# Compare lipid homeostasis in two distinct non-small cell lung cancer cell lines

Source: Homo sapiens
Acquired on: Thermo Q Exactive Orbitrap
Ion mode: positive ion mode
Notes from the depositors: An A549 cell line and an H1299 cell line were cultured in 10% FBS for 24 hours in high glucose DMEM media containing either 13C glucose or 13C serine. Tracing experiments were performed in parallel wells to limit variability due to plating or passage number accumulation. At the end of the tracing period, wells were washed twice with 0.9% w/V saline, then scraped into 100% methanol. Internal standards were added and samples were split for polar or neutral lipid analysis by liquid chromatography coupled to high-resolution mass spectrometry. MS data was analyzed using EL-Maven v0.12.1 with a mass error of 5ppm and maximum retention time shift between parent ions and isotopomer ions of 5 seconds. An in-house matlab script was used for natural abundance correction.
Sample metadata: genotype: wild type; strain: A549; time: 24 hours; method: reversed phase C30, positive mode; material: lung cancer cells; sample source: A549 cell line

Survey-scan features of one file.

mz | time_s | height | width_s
635.9906 | 1606 | 1.9e5 | 10
718.6445 | 1607 | 1.9e5 | 20
716.6927 | 1608 | 3.4e5 | 33
555.2512 | 1608 | 2.4e5 | 33
444.2802 | 1608 | 2.2e5 | 80
709.6133 | 1608 | 2.1e5 | 13
606.4683 | 1609 | 2.6e5 | 4
673.5293 | 1609 | 2.2e5 | 3
664.5110 | 1609 | 2.0e5 | 8
1044.9572 | 1610 | 3.4e5 | 35
577.9490 | 1610 | 2.1e5 | 9
1019.9595 | 1611 | 8.3e5 | 9
1017.9540 | 1611 | 7.3e5 | 9
952.8889 | 1611 | 2.7e5 | 23
757.6998 | 1611 | 2.4e5 | 7
802.7025 | 1611 | 2.3e5 | 14
1041.9329 | 1611 | 2.1e5 | 5
251.1851 | 1611 | 1.9e5 | 22
1014.9454 | 1612 | 6.4e5 | 13
1024.9789 | 1612 | 3.1e5 | 20
788.7228 | 1612 | 2.6e5 | 14
815.7788 | 1612 | 2.4e5 | 82
331.2165 | 1612 | 2.0e5 | 21
763.6740 | 1613 | 1.2e6 | 111
651.6404 | 1613 | 2.2e5 | 23
388.2195 | 1613 | 2.0e5 | 25
1045.9656 | 1613 | 2.0e5 | 7
1032.0024 | 1615 | 2.6e5 | 18
1046.9797 | 1615 | 2.1e5 | 10
269.2109 | 1615 | 2.0e5 | 20
1021.9669 | 1616 | 5.5e5 | 12
1025.9824 | 1616 | 4.4e5 | 12
1012.0059 | 1616 | 2.5e5 | 9
694.4974 | 1616 | 2.4e5 | 10
635.4892 | 1616 | 2.4e5 | 21
1001.9707 | 1617 | 6.5e5 | 8
1010.0027 | 1617 | 2.9e5 | 11
1030.9995 | 1617 | 2.2e5 | 6
851.6221 | 1617 | 2.1e5 | 7
991.9370 | 1618 | 8.5e5 | 7
995.9536 | 1618 | 7.2e5 | 8
1005.9855 | 1618 | 7.0e5 | 9
715.6344 | 1618 | 3.0e5 | 5
999.9650 | 1619 | 5.7e5 | 9
988.9275 | 1619 | 4.5e5 | 9
919.8804 | 1619 | 2.3e5 | 72
796.7101 | 1619 | 2.0e5 | 10
421.3218 | 1620 | 3.3e5 | 13
1034.0127 | 1620 | 2.5e5 | 14
283.2823 | 1621 | 2.1e5 | 40
674.5912 | 1621 | 2.2e5 | 32
791.7345 | 1622 | 2.6e5 | 24
815.7347 | 1622 | 2.6e5 | 42
812.7060 | 1622 | 2.5e5 | 49
1057.9679 | 1625 | 3.0e5 | 36
988.9986 | 1625 | 2.7e5 | 20
790.5572 | 1625 | 2.3e5 | 6
724.7297 | 1626 | 2.0e5 | 6
786.7444 | 1627 | 2.4e5 | 31
722.5264 | 1628 | 2.8e5 | 22
773.6916 | 1629 | 2.8e5 | 63
776.6847 | 1629 | 2.2e5 | 14
969.9349 | 1631 | 5.5e5 | 9
976.9587 | 1631 | 4.8e5 | 20
972.9454 | 1631 | 3.3e5 | 14
982.9787 | 1631 | 3.0e5 | 11
763.7032 | 1631 | 3.0e5 | 7
539.3119 | 1631 | 2.2e5 | 14
663.5819 | 1631 | 2.0e5 | 7
241.2273 | 1631 | 2.0e5 | 10
966.9213 | 1632 | 6.0e5 | 14
443.1824 | 1632 | 2.2e5 | 21
977.9624 | 1633 | 7.1e5 | 9
975.9538 | 1633 | 6.1e5 | 11
981.9751 | 1633 | 5.6e5 | 13
962.9110 | 1633 | 4.3e5 | 10
548.4263 | 1633 | 3.8e5 | 11
921.6995 | 1633 | 3.5e5 | 6
404.2439 | 1633 | 3.2e5 | 9
798.6899 | 1633 | 2.8e5 | 7
715.6340 | 1633 | 2.6e5 | 33
674.5913 | 1633 | 2.3e5 | 30
802.7366 | 1633 | 2.3e5 | 14
695.6940 | 1633 | 2.2e5 | 20
697.6436 | 1634 | 1.4e6 | 466
971.9418 | 1634 | 4.5e5 | 19
974.9521 | 1634 | 4.3e5 | 13
973.9489 | 1634 | 4.2e5 | 13
985.9884 | 1634 | 3.2e5 | 13
609.5930 | 1634 | 2.5e5 | 26
990.0036 | 1634 | 2.4e5 | 9
732.5462 | 1634 | 2.2e5 | 8
690.6412 | 1635 | 2.4e5 | 14
260.1572 | 1635 | 2.0e5 | 54
694.4961 | 1635 | 1.9e5 | 14
773.7307 | 1636 | 2.1e5 | 26
554.3478 | 1636 | 2.0e5 | 21
936.8944 | 1637 | 2.8e5 | 10
548.9280 | 1637 | 2.1e5 | 10
953.9516 | 1638 | 3.2e5 | 9
951.9445 | 1638 | 2.5e5 | 8
943.9198 | 1638 | 2.1e5 | 9
956.9628 | 1638 | 2.2e5 | 6
961.9797 | 1639 | 2.6e5 | 4
739.7463 | 1639 | 2.6e5 | 14
424.2115 | 1639 | 2.3e5 | 26
788.7223 | 1639 | 2.2e5 | 15
441.2975 | 1640 | 2.5e5 | 27
950.9424 | 1640 | 2.2e5 | 6
959.9734 | 1640 | 2.1e5 | 5
542.3382 | 1640 | 2.1e5 | 25
998.9202 | 1640 | 2.1e5 | 8
440.3572 | 1640 | 2.0e5 | 30
802.7025 | 1640 | 1.9e5 | 11
1015.9206 | 1644 | 3.2e5 | 21
370.3533 | 1644 | 4.1e5 | 9
1014.9452 | 1644 | 3.3e5 | 6
490.3847 | 1644 | 2.7e5 | 6
555.2511 | 1647 | 2.7e5 | 12
718.6456 | 1647 | 1.9e5 | 40
427.2089 | 1648 | 2.4e5 | 41
1009.9676 | 1648 | 2.3e5 | 15
847.6547 | 1648 | 2.0e5 | 38
388.3782 | 1649 | 5.2e5 | 95
789.6126 | 1649 | 3.2e5 | 25
498.3999 | 1649 | 3.0e5 | 54
815.7787 | 1649 | 3.0e5 | 26
537.5063 | 1649 | 2.2e5 | 25
724.7298 | 1649 | 2.1e5 | 26
433.3305 | 1649 | 2.0e5 | 48
715.5983 | 1650 | 2.8e5 | 45
1312.1917 | 1651 | 3.5e5 | 48
1247.1647 | 1651 | 2.2e5 | 18
1008.9626 | 1652 | 3.2e5 | 35
996.9131 | 1654 | 3.2e5 | 9
492.3319 | 1654 | 2.9e5 | 41
498.2851 | 1654 | 2.1e5 | 14
859.6846 | 1655 | 3.7e5 | 5
616.4626 | 1655 | 2.6e5 | 37
788.7228 | 1655 | 2.5e5 | 22
905.6982 | 1655 | 2.5e5 | 12
941.8562 | 1655 | 2.3e5 | 25
1269.1410 | 1655 | 2.1e5 | 7
514.3065 | 1655 | 2.0e5 | 8
743.7211 | 1655 | 2.0e5 | 16
408.3106 | 1655 | 2.2e5 | 8
519.4049 | 1656 | 3.5e5 | 15
1047.9895 | 1658 | 2.8e5 | 14
408.2854 | 1659 | 2.7e5 | 37
574.3167 | 1660 | 9.6e5 | 113
795.7081 | 1660 | 3.7e5 | 54
659.6278 | 1660 | 3.4e5 | 23
548.9281 | 1660 | 3.4e5 | 4
786.7083 | 1660 | 3.1e5 | 15
755.7422 | 1660 | 2.9e5 | 12
492.4044 | 1660 | 2.7e5 | 13
565.5373 | 1660 | 2.1e5 | 25
554.3475 | 1660 | 2.1e5 | 7
813.7169 | 1661 | 3.2e5 | 76
772.6924 | 1661 | 3.1e5 | 63
1032.0088 | 1661 | 3.0e5 | 6
433.3430 | 1661 | 2.7e5 | 20
483.2714 | 1661 | 2.4e5 | 7
694.4962 | 1661 | 2.3e5 | 6
651.6407 | 1661 | 2.2e5 | 53
798.7271 | 1661 | 2.1e5 | 5
635.4891 | 1662 | 2.3e5 | 16
1024.9854 | 1662 | 2.2e5 | 4
330.1625 | 1662 | 2.1e5 | 35
830.7710 | 1663 | 3.1e5 | 76
1036.0235 | 1663 | 3.0e5 | 5
386.1959 | 1664 | 2.9e5 | 94
905.6965 | 1664 | 2.2e5 | 6
490.3847 | 1664 | 2.2e5 | 9
732.5463 | 1665 | 2.1e5 | 19
673.5292 | 1665 | 2.1e5 | 26
791.7351 | 1667 | 3.2e5 | 94
710.5167 | 1668 | 3.4e5 | 20
674.5054 | 1668 | 2.3e5 | 39
408.3106 | 1668 | 2.1e5 | 24
799.7390 | 1669 | 2.3e5 | 26
736.5427 | 1669 | 2.0e5 | 4
962.7351 | 1670 | 2.6e5 | 38
1044.9550 | 1670 | 2.4e5 | 7
626.5911 | 1671 | 5.0e5 | 26
404.3521 | 1671 | 2.7e5 | 71
609.5933 | 1672 | 2.7e5 | 21
418.2586 | 1672 | 2.3e5 | 22
1033.0165 | 1673 | 2.4e5 | 9
776.6848 | 1673 | 2.3e5 | 7
1021.9754 | 1674 | 7.0e5 | 9
1016.9598 | 1674 | 3.3e5 | 8
715.6334 | 1674 | 2.8e5 | 8
1030.0013 | 1674 | 2.7e5 | 9
664.5103 | 1674 | 2.6e5 | 10
643.6046 | 1674 | 2.5e5 | 38
1032.0113 | 1674 | 2.3e5 | 10
1025.9899 | 1675 | 6.0e5 | 7
1019.9685 | 1675 | 5.6e5 | 8
1034.0180 | 1675 | 3.2e5 | 15
554.3481 | 1675 | 2.6e5 | 22
1036.0258 | 1675 | 2.3e5 | 9
668.6628 | 1676 | 7.0e5 | 373
722.5267 | 1676 | 2.8e5 | 17
1252.1427 | 1676 | 2.2e5 | 14
937.6954 | 1677 | 2.6e5 | 39
466.3797 | 1678 | 2.0e5 | 47
1005.9937 | 1679 | 7.1e5 | 9
1001.9796 | 1679 | 6.0e5 | 9
993.9518 | 1679 | 5.8e5 | 7
577.4479 | 1679 | 4.5e5 | 9
495.2742 | 1679 | 4.3e5 | 95
1012.0145 | 1679 | 4.2e5 | 13
997.9667 | 1680 | 7.3e5 | 8
575.3198 | 1680 | 3.8e5 | 20
283.1748 | 1680 | 2.1e5 | 33
820.7136 | 1680 | 2.1e5 | 16
990.9428 | 1681 | 3.9e5 | 9
905.6978 | 1681 | 2.0e5 | 11
272.2233 | 1682 | 2.7e5 | 29
777.7199 | 1683 | 3.1e5 | 63
651.6668 | 1683 | 2.4e5 | 95
613.5669 | 1683 | 2.4e5 | 16
497.4676 | 1684 | 1.3e6 | 641
372.0575 | 1684 | 4.1e5 | 40
1016.0273 | 1684 | 2.6e5 | 11
223.0636 | 1684 | 2.2e5 | 26
979.9781 | 1685 | 3.6e5 | 8
977.9703 | 1685 | 3.3e5 | 8
635.9909 | 1685 | 2.7e5 | 18
1014.9503 | 1685 | 2.4e5 | 13
716.6369 | 1685 | 2.4e5 | 8
985.9954 | 1686 | 2.9e5 | 8
378.2483 | 1687 | 4.6e5 | 44
988.0041 | 1687 | 3.7e5 | 6
996.9123 | 1689 | 3.1e5 | 30
981.9842 | 1689 | 2.2e5 | 7
992.0168 | 1689 | 2.2e5 | 7
695.6435 | 1689 | 4.8e5 | 5
990.0121 | 1689 | 2.9e5 | 6
982.9860 | 1689 | 2.5e5 | 4
975.9627 | 1689 | 2.2e5 | 8
565.5374 | 1689 | 1.9e5 | 9
875.6799 | 1691 | 9.2e5 | 90
698.6476 | 1691 | 7.9e5 | 189
712.6421 | 1691 | 2.8e5 | 59
555.2514 | 1691 | 2.4e5 | 18
817.7226 | 1691 | 2.3e5 | 16
1021.8326 | 1691 | 2.1e5 | 7
1014.9465 | 1692 | 3.9e5 | 12
450.2845 | 1692 | 3.8e5 | 13
723.7091 | 1692 | 3.2e5 | 24
537.5062 | 1692 | 3.2e5 | 47
722.5272 | 1692 | 2.6e5 | 62
719.6755 | 1692 | 2.5e5 | 12
743.7205 | 1692 | 2.4e5 | 7
461.1936 | 1692 | 2.2e5 | 75
890.8903 | 1693 | 5.4e5 | 11
1056.9648 | 1693 | 3.8e5 | 66
427.2088 | 1694 | 2.6e5 | 29
757.6970 | 1694 | 2.4e5 | 27
680.6391 | 1695 | 5.7e5 | 66
498.2851 | 1695 | 2.3e5 | 12
415.3320 | 1695 | 2.2e5 | 31
444.2802 | 1695 | 2.2e5 | 22
705.6605 | 1695 | 2.1e5 | 10
1008.9626 | 1695 | 2.5e5 | 7
696.6481 | 1695 | 2.2e5 | 13
1026.9547 | 1696 | 2.8e5 | 14
736.5426 | 1696 | 2.7e5 | 17
1269.1413 | 1696 | 2.3e5 | 9
739.7470 | 1696 | 2.2e5 | 18
962.7358 | 1697 | 3.2e5 | 65
674.5058 | 1698 | 2.8e5 | 70
995.9121 | 1699 | 5.2e5 | 17
1246.1624 | 1699 | 2.4e5 | 45
772.6920 | 1700 | 2.3e5 | 7
799.7387 | 1700 | 2.2e5 | 24
625.5890 | 1701 | 1.1e6 | 457
614.4839 | 1701 | 6.5e5 | 17
385.3293 | 1701 | 6.2e5 | 53
420.3470 | 1701 | 5.4e5 | 35
724.7298 | 1701 | 2.6e5 | 23
1044.9554 | 1701 | 2.5e5 | 16
688.6052 | 1701 | 2.2e5 | 9
1041.9281 | 1701 | 2.1e5 | 22
877.6833 | 1701 | 2.0e5 | 8
547.2884 | 1701 | 5.4e5 | 184
526.3167 | 1701 | 4.6e5 | 24
695.6440 | 1701 | 3.6e5 | 32
452.2431 | 1701 | 2.6e5 | 30
404.2445 | 1701 | 2.4e5 | 14
330.1624 | 1701 | 2.3e5 | 18
635.4890 | 1702 | 2.1e5 | 30
781.6929 | 1704 | 3.6e5 | 34
773.6921 | 1704 | 2.2e5 | 30
730.5727 | 1705 | 4.8e5 | 6
996.9136 | 1705 | 3.2e5 | 25
1057.9688 | 1705 | 3.0e5 | 11
697.5881 | 1705 | 2.8e5 | 12
922.7034 | 1705 | 2.1e5 | 16
606.9701 | 1706 | 2.1e5 | 36
433.3430 | 1706 | 2.8e5 | 20
851.6201 | 1707 | 2.0e5 | 17
815.7795 | 1708 | 2.6e5 | 11
1021.8318 | 1708 | 2.1e5 | 7
408.2856 | 1709 | 2.2e5 | 48
677.6924 | 1709 | 2.0e5 | 8
367.2689 | 1711 | 2.4e5 | 26
647.6441 | 1712 | 8.1e5 | 23
938.6974 | 1712 | 2.5e5 | 17
716.6385 | 1712 | 2.5e5 | 20
312.2531 | 1712 | 2.3e5 | 20
483.2715 | 1713 | 2.2e5 | 41
433.3303 | 1713 | 2.1e5 | 40
695.5718 | 1713 | 2.0e5 | 6
418.3312 | 1714 | 4.3e5 | 9
732.5460 | 1714 | 3.1e5 | 6
424.2116 | 1714 | 2.6e5 | 41
441.2975 | 1714 | 2.5e5 | 38
773.7315 | 1714 | 2.2e5 | 33
439.2111 | 1715 | 2.6e5 | 7
525.4701 | 1715 | 2.4e5 | 36
645.6277 | 1716 | 6.9e5 | 4
966.8686 | 1716 | 4.8e5 | 14
673.5294 | 1716 | 2.4e5 | 19
690.6416 | 1716 | 2.1e5 | 27
788.7230 | 1718 | 2.4e5 | 33
786.7090 | 1718 | 2.4e5 | 31
404.2445 | 1718 | 2.1e5 | 9
655.5778 | 1718 | 2.2e5 | 5
817.7219 | 1718 | 2.0e5 | 8
577.4477 | 1720 | 4.3e5 | 16
440.3573 | 1720 | 2.3e5 | 12
716.6367 | 1720 | 2.2e5 | 7
408.3105 | 1720 | 2.0e5 | 38
999.8705 | 1721 | 4.0e5 | 31
1036.0313 | 1723 | 2.8e5 | 9
1023.9897 | 1724 | 3.0e5 | 9
1028.0055 | 1724 | 2.9e5 | 9
802.7029 | 1724 | 2.9e5 | 44
450.3580 | 1725 | 4.1e5 | 10
847.6553 | 1725 | 2.7e5 | 9
772.6925 | 1725 | 2.3e5 | 21
283.2823 | 1725 | 2.2e5 | 126
635.4896 | 1725 | 2.0e5 | 5
1018.9749 | 1726 | 2.6e5 | 4
1030.0107 | 1726 | 2.1e5 | 9
1021.9850 | 1727 | 2.9e5 | 8
1312.1929 | 1727 | 2.6e5 | 76
736.5434 | 1727 | 2.0e5 | 6
655.5779 | 1728 | 2.3e5 | 6
732.5462 | 1728 | 2.1e5 | 8
643.6043 | 1729 | 2.7e5 | 92
1026.9541 | 1729 | 2.7e5 | 18
905.6993 | 1729 | 2.5e5 | 20
743.7213 | 1729 | 2.0e5 | 9
727.6881 | 1729 | 3.2e5 | 13
338.1748 | 1729 | 2.0e5 | 48
664.6438 | 1730 | 1.0e6 | 324
710.6853 | 1730 | 7.2e5 | 214
402.3366 | 1730 | 4.0e5 | 40
1311.1888 | 1730 | 3.0e5 | 41
490.3845 | 1730 | 2.8e5 | 7
847.6546 | 1730 | 2.8e5 | 9
405.2269 | 1730 | 2.7e5 | 37
757.6985 | 1730 | 2.3e5 | 47
799.7398 | 1730 | 2.3e5 | 12
384.2077 | 1731 | 2.2e5 | 7
715.6597 | 1732 | 1.0e6 | 246
718.6701 | 1732 | 7.3e5 | 71
456.2380 | 1732 | 5.7e5 | 98
1268.1386 | 1732 | 5.0e5 | 39
384.2955 | 1732 | 4.2e5 | 17
795.7084 | 1732 | 3.8e5 | 30
1000.8738 | 1732 | 3.5e5 | 20
773.7316 | 1732 | 3.2e5 | 18
519.9077 | 1732 | 2.4e5 | 6
673.5295 | 1732 | 2.0e5 | 9
773.6924 | 1733 | 2.4e5 | 36
646.6331 | 1734 | 4.4e5 | 22
356.2277 | 1734 | 2.7e5 | 11
439.2117 | 1734 | 2.5e5 | 13
998.9229 | 1734 | 2.0e5 | 10
970.8910 | 1734 | 6.0e5 | 8
1044.9540 | 1734 | 2.9e5 | 18
479.3197 | 1734 | 2.8e5 | 39
716.6382 | 1734 | 2.6e5 | 6
772.6925 | 1734 | 2.5e5 | 14
370.3512 | 1734 | 2.4e5 | 40
716.6924 | 1735 | 3.2e5 | 105
812.7066 | 1735 | 3.1e5 | 9
922.7033 | 1735 | 2.5e5 | 21
1020.7786 | 1735 | 2.4e5 | 13
789.7249 | 1735 | 2.2e5 | 6
1014.9481 | 1736 | 3.4e5 | 19
689.6380 | 1737 | 7.7e5 | 501
606.4684 | 1737 | 3.0e5 | 20
817.7217 | 1737 | 2.6e5 | 38
368.3887 | 1737 | 2.4e5 | 61
